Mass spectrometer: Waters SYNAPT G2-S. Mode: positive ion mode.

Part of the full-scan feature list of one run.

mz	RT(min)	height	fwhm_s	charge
499.1508	4.03	1.8e3	25	-
815.6451	4.03	1.5e3	30	-
505.2305	4.03	1.3e3	55	-
282.2781	4.03	1.2e3	38	-
548.3089	4.09	8.1e3	30	1
267.0583	4.09	6.6e3	26	-
305.0139	4.09	5.9e3	26	-
320.9879	4.09	5.5e3	26	-
296.0636	4.09	5.5e3	21	-
289.0389	4.09	3.8e3	26	-
726.0970	4.09	3.1e3	38	1
592.2530	4.09	2.9e3	30	-
327.0675	4.09	2.8e3	21	-
511.1141	4.09	2.7e3	16	-
590.3589	4.09	2.3e3	16	-
586.2309	4.09	2.0e3	25	-
831.6804	4.09	1.8e3	30	-
452.2779	4.09	1.7e3	73	-
803.6474	4.09	1.5e3	38	-
283.0247	4.09	1.2e3	21	-
651.1686	4.09	1.0e3	51	-
563.2196	4.17	7.9e3	38	1
547.2203	4.17	7.5e3	30	1
507.2468	4.17	6.7e3	26	1
280.0925	4.17	5.6e3	21	-
502.3486	4.17	4.6e3	16	-
724.0981	4.17	3.7e3	35	-
548.2728	4.17	3.6e3	51	-
708.1257	4.17	3.3e3	30	1
588.3413	4.17	3.0e3	21	1
540.3030	4.17	2.4e3	35	-
546.2882	4.17	2.4e3	42	-
572.3694	4.17	2.0e3	30	-
102.0914	4.17	1.1e3	47	-
628.1760	4.17	1.0e3	43	-
166.0726	4.24	3.1e3	21	-
552.2757	4.24	2.5e3	30	-
112.0512	4.24	1.5e3	17	-
673.3375	4.24	9.1e2	38	-
254.1174	4.32	4.5e3	26	-
540.2860	4.32	2.1e3	42	-
339.2588	4.32	1.8e3	26	-
598.3347	4.32	1.5e3	22	-
420.2193	4.32	1.5e3	21	-
558.2531	4.32	1.3e3	46	-
183.1163	4.32	1.3e3	38	-
208.0632	4.32	1.3e3	25	-
179.0853	4.32	1.2e3	17	-
225.1618	4.32	1.2e3	117	-
395.2543	4.32	1.1e3	17	-
241.1585	4.32	1.1e3	34	-
206.0474	4.32	9.8e2	30	-
209.1321	4.38	5.7e3	26	-
360.2734	4.38	4.4e3	25	-
223.1478	4.38	1.6e3	26	-
211.1470	4.38	1.5e3	47	-
128.0626	4.38	1.4e3	29	-
141.0700	4.38	1.3e3	62	-
152.0623	4.38	1.1e3	17	-
155.0858	4.38	1.1e3	21	-
235.0136	4.46	7.0e3	29	-
137.0773	4.46	3.2e3	21	-
137.2069	4.46	3.1e3	26	-
135.0667	4.46	2.7e3	34	-
137.1657	4.46	1.8e3	21	-
137.1459	4.46	1.6e3	21	-
674.3051	4.46	1.6e3	17	-
174.9931	4.46	1.5e3	21	-
137.1769	4.46	1.5e3	26	-
137.3072	4.46	1.4e3	55	-
200.9657	4.46	1.1e3	21	-
224.1751	4.46	9.4e2	16	-
233.0782	4.46	9.1e2	34	-
479.2639	4.46	7.9e2	16	-
120.0196	4.52	8.2e3	29	-
311.0306	4.52	4.0e3	21	-
137.3204	4.52	3.8e3	21	-
137.3028	4.52	2.5e3	21	-
690.2808	4.52	2.1e3	21	-
181.0097	4.52	2.1e3	21	-
274.2004	4.52	1.9e3	29	-
508.2784	4.52	1.9e3	21	-
659.2513	4.52	1.5e3	38	-
335.0055	4.52	1.4e3	21	-
137.3513	4.52	1.4e3	46	-
196.9839	4.52	1.4e3	26	-
350.0852	4.52	7.7e2	24	-
639.2875	4.58	4.5e3	29	-
212.9573	4.58	3.0e3	24	-
780.1481	4.58	2.5e3	38	-
219.0359	4.58	2.1e3	21	-
731.1327	4.58	1.7e3	21	-
843.6811	4.58	1.4e3	21	-
137.2814	4.58	1.3e3	26	-
381.2502	4.67	5.5e3	29	1
293.0737	4.67	4.3e3	21	-
271.0918	4.67	2.4e3	21	-
409.2815	4.67	2.4e3	29	-
122.0240	4.67	2.1e3	24	-
634.2535	4.67	1.9e3	59	-
661.2697	4.67	1.8e3	29	-
137.2199	4.67	1.6e3	21	-
137.3292	4.67	1.6e3	34	-
701.4070	4.67	1.4e3	26	-
137.2572	4.67	1.3e3	42	-
806.5565	4.67	1.2e3	33	-
437.3126	4.67	1.2e3	16	-
412.3053	4.67	1.1e3	29	-
618.2829	4.67	9.2e2	47	-
116.1074	4.73	3.0e3	17	-
326.3774	4.73	2.3e3	253	-
285.3340	4.73	1.4e3	218	-
465.3442	4.73	1.1e3	50	-
388.3913	4.73	6.5e2	26	-
592.2612	4.81	5.7e3	22	-
291.0484	4.81	3.2e3	24	-
361.3647	4.81	2.9e3	253	-
311.2357	4.81	2.8e3	26	-
646.1895	4.81	2.3e3	12	-
630.2158	4.81	2.0e3	17	-
175.0015	4.81	1.9e3	26	-
293.2255	4.81	1.7e3	50	-
348.3250	4.81	1.2e3	230	-
386.2906	4.81	1.2e3	34	-
660.2602	4.81	8.5e2	17	-
522.5960	4.81	6.5e2	33	-
385.2723	4.87	6.8e3	33	1
564.2659	4.87	5.5e3	26	1
106.0501	4.87	4.2e3	29	-
117.0554	4.87	3.7e3	17	-
465.2388	4.87	3.2e3	21	-
343.2944	4.87	2.5e3	67	-
228.1014	4.87	2.2e3	17	-
354.2986	4.87	1.8e3	17	-
586.2483	4.87	1.3e3	17	-
398.2665	4.87	1.1e3	17	-
387.2879	4.87	1.1e3	29	-
288.2157	4.87	1.0e3	22	-
402.3543	4.87	9.3e2	33	-
209.2003	4.87	8.8e2	17	-
201.1243	4.87	8.2e2	43	-
761.2176	4.95	5.3e3	84	-
722.5067	4.95	3.2e3	93	-
302.1957	4.95	3.1e3	29	-
751.2288	4.95	3.0e3	88	-
324.3254	4.95	2.9e3	64	-
296.2940	4.95	2.8e3	67	-
115.0543	4.95	2.3e3	17	-
196.1113	4.95	1.3e3	21	-
133.0646	4.95	1.2e3	26	-
427.3879	4.95	1.1e3	59	-
167.1546	4.95	1.1e3	112	-
476.3042	4.95	1.0e3	83	-
118.0656	4.95	9.4e2	29	-
528.2704	5.01	6.9e3	24	1
584.2360	5.01	4.1e3	26	-
336.0701	5.01	3.7e3	24	-
132.0811	5.01	3.6e3	17	-
640.3992	5.01	3.0e3	17	-
568.2630	5.01	2.1e3	16	1
540.3634	5.01	1.5e3	21	-
787.5945	5.01	1.3e3	88	-
616.3878	5.01	1.2e3	17	-
447.2490	5.07	6.8e3	29	1
563.2627	5.07	4.3e3	33	-
113.0348	5.07	3.4e3	16	-
159.1170	5.07	2.6e3	21	-
149.0456	5.07	2.4e3	16	-
135.0303	5.07	2.2e3	16	-
285.0977	5.07	2.1e3	21	-
243.9438	5.07	1.9e3	26	-
225.1239	5.07	1.6e3	29	-
574.3504	5.07	1.5e3	29	-
112.8961	5.07	1.4e3	24	-
119.0861	5.07	1.4e3	55	-
161.1329	5.07	1.3e3	21	-
147.1169	5.07	1.2e3	21	-
145.1012	5.07	1.2e3	42	-
213.1640	5.07	1.2e3	80	-
808.5771	5.07	1.2e3	33	-
399.3555	5.07	1.1e3	17	-
133.1014	5.07	9.6e2	29	-
570.3464	5.07	9.0e2	21	-
254.1183	5.07	8.7e2	17	-
209.1534	5.15	7.7e3	29	1
194.0672	5.15	4.8e3	21	-
347.1835	5.15	4.1e3	21	-
243.0875	5.15	4.0e3	17	-
310.2001	5.15	3.7e3	33	1
165.0650	5.15	3.4e3	24	-
341.0170	5.15	2.9e3	172	-
663.4501	5.15	2.9e3	104	1
512.3310	5.15	2.1e3	16	-
629.3057	5.15	2.1e3	24	-
524.2972	5.15	1.9e3	24	-
631.3463	5.15	1.8e3	33	-
551.5013	5.15	1.6e3	21	-
660.4140	5.15	1.6e3	46	-
201.1118	5.15	1.5e3	24	-
226.1432	5.15	1.5e3	42	-
